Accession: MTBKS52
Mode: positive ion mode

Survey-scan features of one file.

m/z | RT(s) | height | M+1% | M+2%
464.435 | 836 | 6.1e0 | - | -
282.905 | 836 | 1.1e1 | - | -
146.987 | 836 | 5.1e0 | - | -
223.992 | 837 | 4.5e1 | - | -
140.998 | 837 | 4.2e1 | - | -
186.987 | 837 | 3.7e1 | - | -
109.522 | 837 | 6.1e0 | - | -
522.499 | 837 | 4.1e0 | - | -
284.917 | 838 | 2.9e1 | - | -
154.973 | 838 | 2.2e1 | - | -
452.436 | 838 | 8.1e0 | - | -
141.990 | 839 | 3.6e1 | - | -
117.962 | 839 | 1.3e1 | - | -
141.963 | 839 | 4.5e1 | - | -
112.519 | 839 | 2.8e1 | - | -
256.920 | 839 | 1.5e1 | - | -
149.026 | 839 | 9.1e0 | - | -
188.982 | 839 | 8.6e0 | - | -
125.969 | 839 | 7.8e0 | - | -
241.888 | 840 | 2.5e1 | - | -
101.508 | 840 | 1.6e1 | - | -
570.455 | 840 | 1.0e1 | - | -
156.997 | 840 | 9.4e0 | - | -
195.997 | 841 | 7.1e0 | - | -
146.983 | 841 | 1.0e1 | - | -
113.967 | 842 | 2.0e1 | - | -
101.011 | 842 | 1.4e1 | - | -
142.995 | 842 | 2.2e1 | - | -
102.094 | 842 | 8.1e0 | - | -
115.970 | 843 | 2.5e1 | - | -
102.131 | 843 | 9.1e0 | - | -
746.554 | 843 | 9.1e0 | - | -
465.270 | 844 | 1.6e1 | - | -
438.392 | 844 | 7.3e0 | - | -
241.892 | 845 | 2.4e1 | - | -
101.075 | 845 | 2.1e1 | - | -
153.959 | 845 | 9.1e0 | - | -
685.495 | 845 | 6.1e0 | - | -
125.970 | 845 | 9.5e0 | - | -
146.988 | 845 | 9.1e0 | - | -
102.134 | 845 | 6.1e0 | - | -
115.966 | 846 | 2.9e1 | - | -
447.251 | 847 | 1.5e1 | - | -
145.959 | 848 | 2.7e1 | - | -
391.824 | 848 | 7.1e0 | - | -
100.969 | 848 | 5.1e0 | - | -
245.887 | 848 | 2.3e1 | - | -
137.965 | 848 | 1.0e1 | - | -
163.985 | 848 | 5.1e0 | - | -
522.496 | 848 | 5.1e0 | - | -
110.020 | 849 | 2.3e1 | - | -
492.462 | 849 | 7.1e0 | - | -
505.266 | 849 | 5.1e0 | - | -
620.629 | 850 | 6.9e0 | - | -
113.969 | 850 | 2.2e1 | - | -
165.991 | 850 | 2.0e1 | - | -
100.013 | 851 | 2.4e1 | - | -
746.551 | 851 | 9.1e0 | - | -
109.517 | 851 | 6.1e0 | - | -
141.992 | 851 | 2.6e1 | - | -
142.996 | 851 | 1.8e1 | - | -
113.519 | 851 | 5.1e0 | - | -
101.072 | 852 | 2.2e1 | - | -
575.406 | 852 | 6.1e0 | - | -
538.536 | 853 | 1.1e1 | - | -
663.459 | 853 | 9.1e0 | - | -
468.480 | 853 | 8.1e0 | - | -
149.020 | 853 | 6.5e0 | - | -
115.970 | 854 | 3.0e1 | - | -
144.990 | 854 | 2.2e1 | - | -
117.962 | 854 | 1.3e1 | - | -
146.985 | 854 | 9.1e0 | - | -
114.012 | 854 | 1.3e1 | - | -
101.508 | 854 | 1.2e1 | - | -
715.206 | 854 | 9.1e0 | - | -
313.921 | 856 | 1.4e1 | - | -
178.996 | 856 | 9.1e0 | - | -
114.016 | 856 | 9.1e0 | - | -
201.012 | 856 | 7.1e0 | - | -
142.996 | 856 | 2.6e1 | - | -
256.918 | 856 | 1.9e1 | - | -
466.436 | 856 | 1.6e1 | - | -
108.960 | 856 | 5.1e0 | - | -
109.525 | 857 | 9.9e0 | - | -
100.956 | 857 | 6.5e0 | - | -
186.984 | 857 | 4.3e1 | - | -
102.130 | 857 | 1.3e1 | - | -
215.896 | 857 | 6.1e0 | - | -
112.974 | 857 | 5.1e0 | - | -
141.959 | 858 | 3.4e1 | - | -
576.551 | 858 | 6.1e0 | - | -
156.997 | 858 | 1.0e1 | - | -
145.961 | 859 | 2.6e1 | - | -
578.573 | 859 | 8.1e0 | - | -
165.988 | 859 | 1.5e1 | - | -
161.974 | 859 | 7.1e0 | - | -
187.992 | 859 | 5.1e0 | - | -
112.974 | 859 | 5.1e0 | - | -
465.262 | 860 | 1.5e1 | - | -
506.463 | 860 | 1.2e1 | - | -
